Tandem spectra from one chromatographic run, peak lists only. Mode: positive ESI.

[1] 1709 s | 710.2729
strong (>30%): 525.464 593.436 612.579 623.418 625.375 647.485 665.594 679.965 692.312 693.462
medium (5-30%): 223.088 323.344 492.190 511.477 574.477 594.445 632.772 636.543 650.347 664.465 673.852 682.334

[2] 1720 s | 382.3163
strong (>30%): 103.081 175.073
medium (5-30%): 322.242 326.309 336.310 337.284 364.350 365.366
weak (<5%): 87.033 114.852 175.895 180.165 238.283 253.984 269.314 298.326 301.118 308.268 319.320 325.272 326.990 340.242

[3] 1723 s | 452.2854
strong (>30%): 407.277 434.409
medium (5-30%): 389.369 392.043 408.151 416.277 435.397
weak (<5%): 240.141 317.288 320.332 338.844 347.228 349.293 363.298 367.083 378.322 388.675 392.802 394.038 409.322 417.365 443.317

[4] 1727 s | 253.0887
strong (>30%): 195.148 210.980 235.180
medium (5-30%): 123.155 149.123 153.103 165.098 168.851 177.068 193.093 197.066 217.169
weak (<5%): 127.051 133.041 135.081 139.063 151.118 159.131 175.137 207.216 225.140 236.267

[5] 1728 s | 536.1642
strong (>30%): 149.045 281.051 299.061 415.036
medium (5-30%): 167.055 221.084 223.063 239.094 326.965 341.018 344.976 359.028
weak (<5%): 147.065 225.042 297.081 355.070 399.005 503.105

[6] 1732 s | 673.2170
strong (>30%): 615.555 638.467 654.672 655.501 656.507
medium (5-30%): 195.177 356.222 387.445 399.294 400.251 484.432 485.377 508.190 543.312 574.718 575.608 578.096 595.543 613.596 627.453 628.521 643.391

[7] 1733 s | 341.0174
strong (>30%): 267.263 281.236 285.220 322.331 323.190 324.797
medium (5-30%): 81.082 123.116 137.060 193.135 209.092 249.195 253.271 265.029 275.193 280.274 295.295 296.329 297.181 299.298 299.991 325.950

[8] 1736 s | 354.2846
strong (>30%): 103.071 175.062 266.990 337.237
medium (5-30%): 336.236
weak (<5%): 163.076 267.758 268.999 284.914 294.310 309.213 310.004 318.202 339.042

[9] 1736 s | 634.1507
strong (>30%): 634.150
weak (<5%): 95.085 109.101

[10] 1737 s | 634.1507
strong (>30%): 615.629 616.583 617.562
medium (5-30%): 272.257 293.196 353.270 375.259 445.289 491.469 504.348 519.631 535.400 546.129 553.487 571.502 573.434 574.373 576.505 577.464 578.383 589.496 602.292

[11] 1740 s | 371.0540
strong (>30%): 195.036
medium (5-30%): 116.968 268.949 285.009 310.996 329.007 355.069 371.054
weak (<5%): 118.983 159.015 161.031 184.856 192.897 252.955 266.998 295.002 353.043

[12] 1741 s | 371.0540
strong (>30%): 355.060
medium (5-30%): 194.988 259.118 328.988 353.150
weak (<5%): 128.971 146.990 241.105 294.953 311.025 325.328 328.318

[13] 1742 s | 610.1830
strong (>30%): 221.084 285.009 355.069
medium (5-30%): 149.045 167.055 239.094 266.999 281.051 299.061 344.976 400.984 415.036 418.994
weak (<5%): 147.065 225.042 268.977 326.966 339.036 341.019 359.029 425.321

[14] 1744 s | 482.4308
strong (>30%): 381.400
medium (5-30%): 382.414 419.333 437.424 450.421 464.420 465.380
weak (<5%): 173.127 324.342 336.373 341.375 393.343 401.322 438.252 439.495 446.406

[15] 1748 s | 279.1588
strong (>30%): 204.989 261.129
medium (5-30%): 148.947 167.003 219.174 237.046
weak (<5%): 121.103 123.031 135.072 139.025 151.121 165.169 181.182 193.149 203.203 215.898 221.097 223.150 233.263 243.251 251.225 262.062

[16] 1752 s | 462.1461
strong (>30%): 445.138
medium (5-30%): 399.113 417.262 443.453 444.435
weak (<5%): 113.076 115.089 123.043 155.123 169.210 255.153 332.225 341.310 365.228 381.257 388.291 402.383 404.319 406.294 426.485 427.302 453.404

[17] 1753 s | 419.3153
strong (>30%): 127.026 275.066 293.150
medium (5-30%): 85.092 148.939 265.255 356.054 361.370 401.334 402.306
weak (<5%): 123.084 165.064 181.182 287.179 289.145 323.396 331.295 338.212 345.228 374.244 410.398 411.173

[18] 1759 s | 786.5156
strong (>30%): 601.456
medium (5-30%): 184.005 599.551 602.235 645.616 726.534 727.596 728.709 768.591 769.309
weak (<5%): 207.921 313.156 579.660 614.785 627.617 688.642 701.535 723.478 741.728 743.651 751.690 756.681

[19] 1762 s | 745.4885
strong (>30%): 219.095 728.502
medium (5-30%): 672.386 727.536 745.495
weak (<5%): 184.127 203.122 219.993 465.355 504.287 560.518 564.642 571.422 604.561 615.326 616.524 629.571 647.661 687.824 699.569 700.753 709.523

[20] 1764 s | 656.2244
strong (>30%): 355.029 371.079 445.073
medium (5-30%): 206.961 222.986 296.981 593.311
weak (<5%): 267.102 281.066 372.089 389.116 429.078 445.867 471.372 571.166 577.087 592.643 598.335 611.330 637.555 638.627 639.591

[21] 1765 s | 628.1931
strong (>30%): 341.283 342.314
medium (5-30%): 269.235 371.099 565.607 568.088 570.325 583.628 610.357 611.483
weak (<5%): 203.170 223.176 343.248 344.273 433.281 529.547 543.130 547.559 564.589 584.961 592.543 593.369

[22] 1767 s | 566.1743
strong (>30%): 503.489 521.271 548.458
medium (5-30%): 223.055 281.188 297.114 298.935 371.091 372.170 434.331 436.859 445.458 461.103 463.900 468.457 506.504 508.499 522.366 530.429 547.725 549.508 550.212

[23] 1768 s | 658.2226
strong (>30%): 371.071 373.062 447.083 595.112 641.512
medium (5-30%): 223.014 224.046 355.082 356.040 357.033 372.109 392.327 445.210 446.267 515.426 529.446 559.430 613.403 640.537
weak (<5%): 207.053 224.957 598.702

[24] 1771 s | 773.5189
strong (>30%): 219.162 755.422
medium (5-30%): 434.313 459.235 485.540 533.419 588.512 599.536 615.575 616.616 617.378 632.636 668.460 675.598 686.406 713.700 714.545 715.606 716.432 727.691 737.517 756.566

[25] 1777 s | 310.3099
strong (>30%): 265.177 292.205 293.182
medium (5-30%): 83.088 97.058 117.148 167.094 175.203 179.051 198.194 219.220 233.271 236.225 247.184 250.048 252.252 253.123 264.297 266.148 269.066 283.189 293.785

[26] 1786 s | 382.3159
strong (>30%): 103.051 175.081
medium (5-30%): 323.358 337.180 338.225 341.187 364.283 365.333
weak (<5%): 123.031 151.114 268.308 277.321 283.281 294.324 297.180 311.347 319.270 324.263 325.353 340.199 346.387 347.264

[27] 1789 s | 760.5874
strong (>30%): 743.622
medium (5-30%): 183.992 280.999 505.122 575.601 617.441 742.629
weak (<5%): 184.951 273.238 282.042 283.075 309.310 417.372 429.180 431.207 461.341 503.260 504.286 573.538 675.813 699.656 744.464

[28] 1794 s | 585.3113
strong (>30%): 195.006 567.356
medium (5-30%): 301.088 314.087 435.140 439.367 462.507 487.523 491.351 497.431 500.170 504.587 521.677 522.478 525.310 527.272 540.418 549.449 568.485
weak (<5%): 279.084 467.267 481.374

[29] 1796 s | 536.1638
strong (>30%): 149.045 281.051 299.061 415.036
medium (5-30%): 147.065 167.055 221.084 223.063 225.043 239.094 326.966 341.018 344.976 359.028
weak (<5%): 100.112 283.030 355.068 399.005

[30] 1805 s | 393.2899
strong (>30%): 114.060 148.955 149.970 150.926 280.109 281.095 375.281
medium (5-30%): 113.052 154.972 167.033 168.053 169.073 239.138 261.032 262.133 263.068 279.134 333.214 335.177 348.125 357.246
weak (<5%): 330.232

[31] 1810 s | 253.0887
strong (>30%): 195.044 210.973 235.158
medium (5-30%): 123.129 151.091 169.010 193.013 197.120 207.199 217.151 236.115
weak (<5%): 109.120 121.109 133.015 155.109 165.216 179.031 181.150 183.155 189.107 208.070 225.160

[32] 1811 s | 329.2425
strong (>30%): 250.961 252.943 311.116
medium (5-30%): 137.023 175.040 177.016 251.908 255.148 268.234 269.138 284.178 312.296
weak (<5%): 183.070 195.125 197.176 209.152 256.156 270.179 271.129 273.148 283.306 287.206

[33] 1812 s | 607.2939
strong (>30%): 413.281
medium (5-30%): 216.947 323.203
weak (<5%): 265.278 266.304 414.288 547.409 549.342 588.629 589.535

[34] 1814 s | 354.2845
strong (>30%): 103.054 175.053 337.228
medium (5-30%): 309.267 336.343
weak (<5%): 266.980 291.302 294.279 318.218 337.867

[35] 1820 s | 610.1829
strong (>30%): 355.069
medium (5-30%): 149.045 221.084 239.094 266.999 281.051 285.009 299.062 400.984 415.036 418.995
weak (<5%): 100.112 167.055 225.042 268.977 283.263 326.969 339.041 344.976 359.027 489.055

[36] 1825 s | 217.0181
strong (>30%): 155.079 157.046 173.122 176.001 199.071
medium (5-30%): 110.982 129.032 130.844 157.956 159.082 161.129 175.207 189.192 200.136
weak (<5%): 98.946 115.103 125.083 133.112 142.926 145.033 149.030 171.219

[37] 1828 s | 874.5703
strong (>30%): 689.690 787.606 856.501
medium (5-30%): 568.340 575.538 577.635 589.764 590.438 618.558 690.481 733.710 754.654 786.707 789.521 790.469 814.606 857.685
weak (<5%): 592.666 773.636 815.617 829.367 840.699

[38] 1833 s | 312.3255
strong (>30%): 294.203 312.327
medium (5-30%): 183.178 252.160 267.208 276.318 295.167
weak (<5%): 152.171 163.005 178.066 234.141 239.177 249.178 251.136 253.148 254.261 256.281 266.222 268.133 270.142 280.192 282.240

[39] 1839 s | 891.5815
strong (>30%): 706.628 804.647 805.597 873.490
medium (5-30%): 505.360 524.473 592.674 600.548 606.226 607.270 755.541 806.801 809.626 828.516 831.550 833.600 845.736 846.733 847.694 855.183 861.901 874.147

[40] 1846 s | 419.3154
strong (>30%): 127.049 275.144 293.149 401.184
medium (5-30%): 149.053 265.288 356.324 362.222 363.208 373.451 374.285 383.294 402.102
weak (<5%): 181.092 225.238 289.101 291.179 358.656 359.410 361.311 375.136 377.170

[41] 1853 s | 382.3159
strong (>30%): 103.075
medium (5-30%): 323.225 341.236 382.314
weak (<5%): 100.112 119.069 122.895 133.006 173.834 216.007 320.061 337.816 364.207

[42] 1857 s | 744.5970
strong (>30%): 573.380 699.555
medium (5-30%): 417.380
weak (<5%): 177.030 183.948 221.148 289.197 291.249 335.309 447.408 461.384 485.456 529.426 559.498 574.258 603.556 618.433 646.603 655.515 698.257 700.440 726.571

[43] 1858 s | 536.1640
strong (>30%): 149.045 281.051 299.062 415.036
medium (5-30%): 147.066 167.055 221.084 223.063 239.094 326.966 341.018 344.976 359.028
weak (<5%): 100.112 225.043 297.082 355.068 399.005 503.107

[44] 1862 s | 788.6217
strong (>30%): 603.537 617.443 743.596
medium (5-30%): 183.978
weak (<5%): 273.143 291.243 335.215 417.328 461.543 491.280 529.504 573.563 604.219 639.408 655.638 742.638 770.528 771.635

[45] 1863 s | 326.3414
strong (>30%): 250.951 326.345
medium (5-30%): 163.110 174.984 281.056 284.079 308.189 309.082
weak (<5%): 88.116 174.212 212.197 251.917 256.257 257.126 262.900 266.048 267.296 268.110 269.266 282.247 285.052 290.288

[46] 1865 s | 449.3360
strong (>30%): 404.297 431.449
medium (5-30%): 99.123 237.144 284.929 290.199 295.174 309.097 313.192 319.153 361.361 368.325 386.325 389.213 391.224 391.903 393.171 403.266 413.290 433.178
weak (<5%): 390.046 405.246

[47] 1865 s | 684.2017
strong (>30%): 221.084 341.018 355.069 359.028 429.088
medium (5-30%): 133.086 149.045 167.055 223.063 225.042 239.095 281.051 285.009 299.061 400.983 475.003
weak (<5%): 97.100 176.889 266.998 295.103 324.988 418.992

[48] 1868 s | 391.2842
strong (>30%): 113.057 148.913 279.114
medium (5-30%): 166.968 261.037
weak (<5%): 85.106 233.107 251.145 278.253 280.048 289.224 346.330 373.306

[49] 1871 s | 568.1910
strong (>30%): 371.062 519.117 523.389
medium (5-30%): 487.292 505.474 508.333 550.244 551.626
weak (<5%): 327.206 405.275 421.255 425.373 459.289 470.306 477.505 478.307 481.385 482.877 503.074 510.570 524.216 559.571

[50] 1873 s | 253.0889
strong (>30%): 195.056 211.112 235.191
medium (5-30%): 169.019 175.209 193.186 197.226 207.241 210.168 217.171 236.282
weak (<5%): 100.085 121.094 151.074 155.055 171.155 179.123 183.231 194.185 209.234 211.912 225.262

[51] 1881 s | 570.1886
strong (>30%): 373.140 521.143 552.384 553.486
medium (5-30%): 163.059 311.256 371.081 385.418 427.302 439.268 441.386 449.485 465.393 483.584 485.169 507.341 510.278 512.432 524.465 525.372 534.274 551.579

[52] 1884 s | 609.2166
strong (>30%): 355.053 551.232 591.498
medium (5-30%): 267.246 353.122 395.316 427.520 502.476 511.507 527.402 534.816 545.722 546.528 548.814 549.586 552.496 553.365 561.546 563.471 564.482 590.614 592.362

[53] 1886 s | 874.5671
strong (>30%): 689.665 787.539
medium (5-30%): 524.281 575.636 590.293 707.586 756.744 812.836 814.778 830.553 839.907 856.646 857.765
weak (<5%): 503.423 568.471 601.614 680.608 775.713 776.515 800.630 816.702 842.628

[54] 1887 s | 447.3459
strong (>30%): 141.046 289.050 307.215 391.135 430.973
medium (5-30%): 99.125 148.989 343.053 384.259 387.111 390.409 402.348 429.317
weak (<5%): 167.097 275.328 335.163 341.895 387.942 389.074 405.339 411.261 417.172

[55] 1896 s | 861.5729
strong (>30%): 592.273 676.669
medium (5-30%): 219.055 486.315 498.263 524.338 648.353 654.660 675.690 763.591 770.543 774.606 787.610 843.589
weak (<5%): 213.039 468.289 552.338 593.305 605.122 643.497 704.472 802.632

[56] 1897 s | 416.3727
strong (>30%): 371.249
medium (5-30%): 296.340 335.276 353.122 398.298 399.323
weak (<5%): 100.138 119.080 137.164 179.072 235.170 297.213 311.241 313.229 327.982 328.919 332.078 356.061 358.236 359.114 371.868 380.151

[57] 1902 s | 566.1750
strong (>30%): 521.383 548.474
medium (5-30%): 184.130 223.120 281.074 299.040 356.392 371.079 372.171 419.419 436.270 468.650 485.537 503.401 505.832 506.596 508.403 520.489 537.644 549.553 558.005
weak (<5%): 365.214

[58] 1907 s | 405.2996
strong (>30%): 85.113 127.079 141.144 247.136 261.078 275.132 289.070 387.306
medium (5-30%): 148.970 154.964 265.067 279.170 286.242 293.017 307.255 342.188 345.092 347.275 359.264 360.244 377.460 388.262

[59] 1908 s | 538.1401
strong (>30%): 104.107 149.045 281.051 283.048 299.061 300.062 301.058 346.973 417.034
medium (5-30%): 150.043 151.042 167.055 184.073 221.084 223.064 282.052 343.015 344.974 361.026 416.034 419.852 478.864

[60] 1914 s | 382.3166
strong (>30%): 103.040 175.053
medium (5-30%): 337.188 364.232 365.219
weak (<5%): 96.936 119.072 123.071 153.190 154.085 178.203 235.197 249.266 265.188 297.258 322.255 323.242 324.302 340.261 341.075 346.277 347.348

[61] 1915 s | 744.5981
strong (>30%): 573.413 699.551
medium (5-30%): 417.317 447.260
weak (<5%): 177.064 184.026 221.059 265.175 273.163 291.171 335.221 461.375 467.379 485.365 529.377 574.323 603.639 611.695 655.657 700.455 726.638 727.665

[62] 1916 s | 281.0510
strong (>30%): 263.188
medium (5-30%): 123.065 149.068 151.137 183.225 203.156 221.112 239.258 245.259
weak (<5%): 104.940 137.036 153.066 175.226 181.065 193.133 205.084 207.125 223.146 225.144 237.156 262.311 264.206

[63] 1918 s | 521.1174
strong (>30%): 223.085 281.014 502.438 503.428
medium (5-30%): 137.020 297.040 299.075 391.261 445.349 457.421 458.359 460.697 461.484 463.374 464.446 475.432 476.435 485.509 504.391
weak (<5%): 207.038 419.442 423.312

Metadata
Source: Mus musculus
MS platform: LTQ Orbitrap Velos Pro
Study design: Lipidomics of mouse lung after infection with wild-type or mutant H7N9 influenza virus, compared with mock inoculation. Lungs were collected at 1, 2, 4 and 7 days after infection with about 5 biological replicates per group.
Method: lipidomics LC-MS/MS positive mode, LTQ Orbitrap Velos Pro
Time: 1 days
Material: lung
Dataset: Mouse lung lipidomics response to a wild type infectious clone of H7N9 Influenza virus and mutants
